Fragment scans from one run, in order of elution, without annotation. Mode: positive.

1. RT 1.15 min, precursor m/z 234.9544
- [84.9657, 12%]
- [168.9302, 11%]
- [178.9270, 13%]
- [183.9149, 10%]
- [185.9284, 8%]
- [195.9218, 11%]
- [198.9354, 7%]
- [203.9409, 14%]
- [204.9469, 11%]
- [234.9549, 100%]

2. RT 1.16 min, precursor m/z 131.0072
- [84.9668, 100%]
- [86.1041, 16%]
- [88.9604, 11%]
- [92.0231, 10%]
- [94.9967, 15%]
- [96.9951, 18%]
- [102.9775, 10%]
- [104.0033, 57%]
- [105.9999, 17%]
- [120.9953, 10%]

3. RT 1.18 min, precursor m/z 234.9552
- [148.9886, 7%]
- [168.9232, 10%]
- [170.9666, 8%]
- [185.9379, 8%]
- [186.9427, 6%]
- [201.9262, 11%]
- [203.9390, 8%]
- [216.9511, 12%]
- [219.9336, 7%]
- [234.9526, 100%]

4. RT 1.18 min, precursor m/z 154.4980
- [85.9923, 16%]
- [97.0048, 21%]
- [104.0032, 26%]
- [125.0432, 14%]
- [133.9851, 37%]
- [134.9467, 28%]
- [136.9492, 14%]
- [140.9923, 17%]
- [142.9895, 100%]
- [146.0319, 15%]

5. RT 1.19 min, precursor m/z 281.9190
- [84.9678, 10%]
- [98.0740, 6%]
- [172.9795, 7%]
- [231.9377, 7%]
- [237.8819, 13%]
- [245.8966, 8%]
- [261.9007, 7%]
- [263.9066, 100%]
- [264.9041, 11%]
- [265.9142, 11%]

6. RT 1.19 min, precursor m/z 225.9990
- [84.9669, 29%]
- [99.9833, 10%]
- [116.9799, 17%]
- [117.9828, 11%]
- [128.9914, 17%]
- [138.9717, 19%]
- [152.9583, 15%]
- [156.9757, 16%]
- [174.9910, 100%]
- [184.9710, 48%]

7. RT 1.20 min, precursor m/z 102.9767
- [84.0206, 9%]
- [84.9666, 100%]
- [88.0295, 15%]
- [102.9775, 10%]

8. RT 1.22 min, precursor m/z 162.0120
- [78.9856, 12%]
- [79.0036, 9%]
- [84.9664, 25%]
- [97.0014, 24%]
- [104.0022, 25%]
- [124.9759, 12%]
- [133.9864, 41%]
- [142.9902, 100%]
- [147.0020, 10%]
- [151.9922, 25%]

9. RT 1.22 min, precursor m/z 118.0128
- [76.9326, 9%]
- [78.9915, 15%]
- [85.9905, 17%]
- [90.9122, 6%]
- [94.9970, 33%]
- [96.9997, 10%]
- [104.0017, 100%]
- [104.9993, 6%]
- [113.0077, 23%]
- [115.0103, 6%]

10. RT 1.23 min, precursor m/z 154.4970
- [98.9815, 5%]
- [104.0021, 45%]
- [105.0504, 8%]
- [113.0065, 8%]
- [115.9620, 7%]
- [133.9868, 44%]
- [134.9465, 9%]
- [137.9047, 5%]
- [142.9898, 100%]
- [151.9951, 13%]

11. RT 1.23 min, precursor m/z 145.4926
- [78.9924, 7%]
- [84.9670, 18%]
- [104.0041, 6%]
- [124.9802, 9%]
- [125.9902, 4%]
- [133.9854, 30%]
- [142.9895, 100%]
- [143.9917, 7%]

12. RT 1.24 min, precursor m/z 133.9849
- [79.0039, 11%]
- [97.0030, 5%]
- [104.0033, 50%]
- [106.9674, 8%]
- [115.0107, 13%]
- [116.9397, 12%]
- [124.9840, 8%]
- [128.9893, 5%]
- [132.0184, 6%]
- [133.9851, 100%]

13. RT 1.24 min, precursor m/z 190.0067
- [84.9662, 100%]
- [92.0631, 12%]
- [102.9765, 45%]
- [117.0019, 11%]
- [120.0827, 13%]
- [136.9556, 21%]
- [137.0213, 12%]
- [141.9946, 11%]
- [170.9691, 19%]
- [174.9774, 14%]

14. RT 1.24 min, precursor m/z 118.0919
- [78.9934, 7%]
- [81.9859, 5%]
- [85.9914, 7%]
- [94.9975, 8%]
- [97.0015, 25%]
- [104.0033, 100%]
- [112.9915, 7%]
- [113.0058, 10%]
- [115.0128, 6%]
- [118.0918, 18%]

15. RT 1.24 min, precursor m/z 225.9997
- [84.9683, 32%]
- [125.9790, 13%]
- [134.9499, 19%]
- [145.0140, 14%]
- [148.9650, 17%]
- [156.9907, 18%]
- [158.9941, 17%]
- [174.9891, 100%]
- [184.9731, 75%]
- [188.9791, 16%]

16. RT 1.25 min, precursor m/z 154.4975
- [97.9625, 6%]
- [103.0154, 6%]
- [103.0315, 6%]
- [124.9798, 10%]
- [133.9843, 54%]
- [134.1796, 5%]
- [134.9506, 6%]
- [137.0359, 9%]
- [142.9902, 100%]
- [152.9621, 6%]

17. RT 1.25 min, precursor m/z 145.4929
- [84.9681, 12%]
- [97.0025, 11%]
- [102.9804, 6%]
- [104.0026, 15%]
- [113.0054, 7%]
- [115.9770, 6%]
- [133.9861, 72%]
- [134.9839, 8%]
- [142.9898, 100%]
- [143.9891, 6%]

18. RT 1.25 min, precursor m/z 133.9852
- [78.9929, 10%]
- [93.0281, 8%]
- [101.1215, 15%]
- [104.0013, 34%]
- [116.9364, 21%]
- [117.9502, 8%]
- [123.0103, 11%]
- [124.9778, 16%]
- [125.0046, 9%]
- [133.9843, 100%]

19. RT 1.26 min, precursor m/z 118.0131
- [74.9813, 5%]
- [78.9910, 6%]
- [90.9545, 7%]
- [94.9947, 7%]
- [95.1077, 5%]
- [97.0003, 22%]
- [97.0165, 10%]
- [97.9967, 4%]
- [104.0023, 100%]
- [113.0065, 6%]

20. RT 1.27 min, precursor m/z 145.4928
- [84.9674, 13%]
- [87.0021, 4%]
- [104.0014, 11%]
- [115.9758, 7%]
- [124.9782, 5%]
- [133.9855, 46%]
- [142.9892, 100%]
- [143.9904, 9%]

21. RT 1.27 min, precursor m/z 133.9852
- [86.9698, 8%]
- [97.0055, 11%]
- [104.0046, 10%]
- [105.0006, 11%]
- [113.0075, 11%]
- [115.9751, 11%]
- [116.9369, 13%]
- [124.9763, 27%]
- [125.9804, 9%]
- [133.9856, 100%]

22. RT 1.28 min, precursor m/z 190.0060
- [74.9830, 10%]
- [84.9675, 100%]
- [86.1051, 13%]
- [90.9576, 10%]
- [102.9746, 25%]
- [120.0885, 10%]
- [120.9860, 23%]
- [121.9707, 14%]
- [162.0134, 10%]
- [170.9680, 23%]

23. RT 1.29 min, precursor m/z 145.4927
- [84.9671, 16%]
- [85.9723, 5%]
- [94.9951, 11%]
- [104.0027, 11%]
- [115.0146, 5%]
- [115.9751, 10%]
- [124.9795, 7%]
- [133.9856, 51%]
- [142.9896, 100%]
- [143.9875, 8%]

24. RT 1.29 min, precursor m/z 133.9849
- [79.0016, 17%]
- [95.0005, 12%]
- [97.0036, 21%]
- [102.9769, 16%]
- [104.0021, 85%]
- [106.9705, 18%]
- [115.9760, 23%]
- [123.0158, 12%]
- [124.9799, 54%]
- [133.9854, 100%]

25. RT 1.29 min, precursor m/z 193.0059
- [84.9667, 100%]
- [134.9482, 20%]
- [135.0457, 21%]
- [142.9954, 15%]
- [150.9742, 13%]
- [170.9671, 38%]
- [174.9831, 14%]
- [186.9364, 13%]
- [187.9354, 17%]
- [188.9772, 17%]

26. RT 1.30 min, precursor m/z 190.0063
- [79.9479, 7%]
- [84.9668, 100%]
- [88.0893, 9%]
- [102.9753, 33%]
- [105.0021, 8%]
- [120.0899, 8%]
- [131.0094, 9%]
- [144.0025, 8%]
- [152.9587, 17%]
- [155.0489, 7%]

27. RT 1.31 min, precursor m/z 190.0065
- [81.0698, 5%]
- [84.9670, 100%]
- [93.0486, 6%]
- [102.9772, 20%]
- [119.0374, 6%]
- [120.9698, 10%]
- [120.9863, 13%]
- [138.9959, 7%]
- [170.9682, 14%]
- [174.9809, 6%]

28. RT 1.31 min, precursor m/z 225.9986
- [116.9778, 30%]
- [118.9485, 17%]
- [138.9700, 20%]
- [152.9589, 13%]
- [156.9802, 19%]
- [158.9790, 14%]
- [170.9657, 14%]
- [174.9888, 100%]
- [180.9529, 13%]
- [184.9762, 65%]

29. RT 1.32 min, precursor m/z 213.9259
- [84.9667, 100%]
- [102.9764, 28%]
- [120.9864, 12%]
- [133.9828, 18%]
- [134.9901, 6%]
- [139.0003, 9%]
- [142.9914, 22%]
- [143.9973, 12%]
- [158.9914, 7%]
- [188.9827, 6%]

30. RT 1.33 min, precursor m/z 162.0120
- [84.9677, 38%]
- [96.9971, 13%]
- [104.0033, 13%]
- [114.9732, 10%]
- [115.9767, 19%]
- [120.9850, 9%]
- [123.0077, 10%]
- [124.9815, 25%]
- [133.9847, 60%]
- [142.9880, 100%]

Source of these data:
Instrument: impact
Run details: run type: blank; method: LC-MS C18 positive ESI, maXis Impact
Tags: Chagas, fecal, Trypanosoma cruzi
